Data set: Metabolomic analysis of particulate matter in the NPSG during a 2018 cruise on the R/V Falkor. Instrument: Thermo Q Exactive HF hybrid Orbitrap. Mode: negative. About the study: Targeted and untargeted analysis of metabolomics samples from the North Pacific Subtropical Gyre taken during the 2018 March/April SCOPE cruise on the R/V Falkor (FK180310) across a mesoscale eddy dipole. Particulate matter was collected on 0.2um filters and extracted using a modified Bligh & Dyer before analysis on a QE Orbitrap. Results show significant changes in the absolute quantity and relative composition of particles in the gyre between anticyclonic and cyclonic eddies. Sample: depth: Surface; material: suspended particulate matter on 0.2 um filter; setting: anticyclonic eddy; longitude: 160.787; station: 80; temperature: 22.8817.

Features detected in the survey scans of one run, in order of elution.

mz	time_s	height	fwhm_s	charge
285.135	36	1.2e5	35	-
124.998	36	1.2e5	20	-
161.046	36	9.6e4	14	-
249.098	36	9.6e4	8	-
189.112	36	8.6e4	7	-
188.939	37	9.2e4	9	-
227.201	37	7.9e4	5	-
81.045	39	4.0e5	10	-
138.066	39	2.7e5	9	-
95.024	39	2.5e5	10	-
114.019	39	1.6e5	35	-
301.166	39	1.1e5	14	-
117.091	40	1.2e5	38	-
80.964	41	4.2e5	37	-
227.359	41	2.2e5	13	-
210.059	41	2.0e5	14	-
301.129	41	1.8e5	7	-
128.034	41	1.7e5	18	-
260.122	41	1.5e5	21	-
75.993	42	1.2e5	14	-
560.876	42	1.2e5	13	-
113.060	43	2.3e5	57	-
319.140	43	1.6e5	8	-
345.155	43	1.4e5	26	-
111.044	43	1.4e5	51	-
199.133	43	1.0e5	11	-
227.201	43	1.0e5	9	-
299.150	44	1.4e5	24	-
393.214	44	1.1e5	22	-
172.062	44	1.1e5	7	-
405.213	45	1.4e5	35	-
249.098	45	1.0e5	6	-
61.027	46	3.0e5	29	-
191.092	46	1.6e5	127	-
231.124	46	1.5e5	8	-
99.019	46	1.2e5	6	-
125.035	46	1.2e5	7	-
125.060	46	1.2e5	19	-
349.187	46	1.0e5	5	-
96.008	46	1.0e5	5	-
66.009	47	2.9e5	8	-
336.327	47	1.8e5	30	-
61.009	47	1.6e5	20	-
389.182	48	1.3e5	14	-
169.086	48	1.2e5	7	-
82.040	49	4.1e5	8	-
283.119	49	9.9e4	9	-
65.013	50	3.8e5	8	-
60.957	50	2.6e5	21	-
359.171	50	1.1e5	8	-
203.056	50	1.1e5	31	-
119.034	51	1.2e5	16	-
97.040	51	9.1e4	10	-
186.078	52	1.9e5	9	-
205.159	52	8.8e4	7	-
60.869	53	5.4e5	6	-
365.182	53	1.5e5	7	-
60.016	54	1.3e5	8	-
343.176	54	8.1e4	8	-
61.027	55	2.6e5	16	-
227.353	55	2.0e5	25	-
227.351	56	1.9e5	8	-
205.108	56	8.3e4	10	-
60.870	57	5.0e5	17	-
157.051	57	3.6e5	8	-
200.173	57	1.3e5	81	-
213.073	57	1.2e5	7	-
111.019	57	1.1e5	7	-
157.015	57	1.1e5	22	-
105.045	57	4.8e5	10	-
130.040	57	4.5e5	11	-
121.051	57	3.2e5	15	-
206.075	57	1.0e5	7	-
77.968	57	7.8e4	8	-
61.036	59	2.7e5	17	-
225.113	59	1.0e5	7	-
131.035	60	5.4e5	12	-
120.056	60	5.4e5	7	-
171.067	60	4.4e5	7	-
118.040	60	3.8e5	10	-
144.056	60	2.9e5	10	-
186.078	60	2.1e5	12	-
61.010	60	1.9e5	26	-
146.071	60	1.8e5	6	-
198.078	60	1.6e5	6	-
183.067	60	1.6e5	6	-
157.086	60	1.4e5	26	-
61.027	61	2.8e5	19	-
163.062	61	2.5e5	8	-
107.024	61	2.4e5	17	-
95.024	61	2.4e5	6	-
278.133	61	1.8e5	53	-
299.150	61	1.7e5	37	-
101.034	61	1.4e5	28	-
96.055	61	9.5e4	6	-
82.029	62	4.2e5	16	-
287.114	62	1.6e5	52	-
245.139	62	1.6e5	82	-
293.125	62	1.6e5	9	-
285.135	62	1.5e5	15	-
134.960	62	1.4e5	14	-
121.040	62	1.1e5	11	-
449.240	62	9.1e4	8	-
83.049	63	1.4e5	48	-
61.017	64	5.0e5	17	-
60.978	64	1.3e5	12	-
393.213	64	1.1e5	14	-
259.155	64	1.0e5	8	-
231.124	64	1.0e5	7	-
363.166	65	1.5e5	52	-
261.098	65	1.5e5	62	-
359.172	65	1.2e5	21	-
214.080	65	9.1e4	9	-
92.024	67	4.1e5	5	-
65.997	67	2.9e5	22	-
128.034	67	1.4e5	104	-
60.974	67	1.1e5	7	-
283.119	67	1.0e5	7	-
68.013	68	3.8e5	11	-
65.013	68	3.8e5	12	-
148.051	68	3.6e5	5	-
123.055	68	3.6e5	16	-
111.055	68	3.3e5	5	-
66.009	68	2.0e5	19	-
138.066	68	1.9e5	23	-
95.024	68	1.7e5	12	-
125.035	68	1.6e5	7	-
97.040	68	1.4e5	13	-
215.074	68	9.7e4	11	-
329.161	69	1.7e5	71	-
60.982	70	5.5e5	8	-
227.344	70	2.2e5	12	-
246.930	70	1.3e5	22	-
122.966	70	1.3e5	22	-
146.071	70	1.2e5	9	-
162.959	70	1.1e5	21	-
117.055	70	9.3e4	12	-
61.005	71	2.3e5	17	-
213.073	71	1.1e5	8	-
183.066	71	9.4e4	9	-
227.092	71	1.3e5	22	-
349.151	72	8.5e4	8	-
60.870	73	4.5e5	6	-
61.036	73	2.1e5	18	-
157.015	73	1.5e5	5	-
169.086	73	8.4e4	6	-
119.034	74	1.2e5	23	-
349.187	75	1.6e5	21	-
311.169	75	1.3e5	6	-
345.156	76	1.7e5	84	-
132.983	77	1.4e5	12	-
135.970	78	4.7e5	72	-
61.027	78	3.2e5	18	-
257.140	78	1.8e5	123	-
225.113	78	1.3e5	16	-
61.017	79	4.3e5	22	-
203.056	79	1.0e5	8	-
287.150	79	9.1e4	22	-
117.055	80	1.1e5	6	-
150.055	81	1.1e5	11	-
403.198	82	7.9e4	6	-
125.060	83	1.0e5	23	-
65.013	84	4.7e5	5	-
82.029	84	4.6e5	7	-
92.024	84	4.5e5	4	-
81.045	84	4.0e5	5	-
111.055	84	3.6e5	5	-
136.051	84	3.1e5	4	-
124.050	84	2.0e5	6	-
100.039	84	1.5e5	25	-
130.040	84	4.3e5	5	-
105.045	84	3.4e5	4	-
134.035	84	3.1e5	9	-
162.066	84	2.2e5	9	-
147.066	84	1.9e5	11	-
146.071	84	1.5e5	4	-
144.056	84	1.2e5	6	-
199.134	84	8.5e4	9	-
405.213	85	1.5e5	62	-
83.049	85	1.4e5	29	-
103.039	85	1.2e5	37	-
60.870	86	5.1e5	17	-
61.009	86	1.9e5	9	-
213.073	86	1.1e5	9	-
285.135	87	1.4e5	24	-
117.928	87	1.2e5	20	-
301.166	87	1.2e5	40	-
227.340	88	2.1e5	20	-
61.006	88	1.5e5	8	-
60.978	88	1.4e5	10	-
166.050	88	1.0e5	5	-
299.114	88	9.3e4	17	-
293.124	89	1.6e5	21	-
331.140	89	1.4e5	49	-
231.124	89	1.1e5	18	-
214.080	89	8.4e4	6	-
315.145	90	2.3e5	100	-
60.957	90	1.9e5	6	-
165.018	90	1.4e5	13	-
122.966	90	1.1e5	32	-
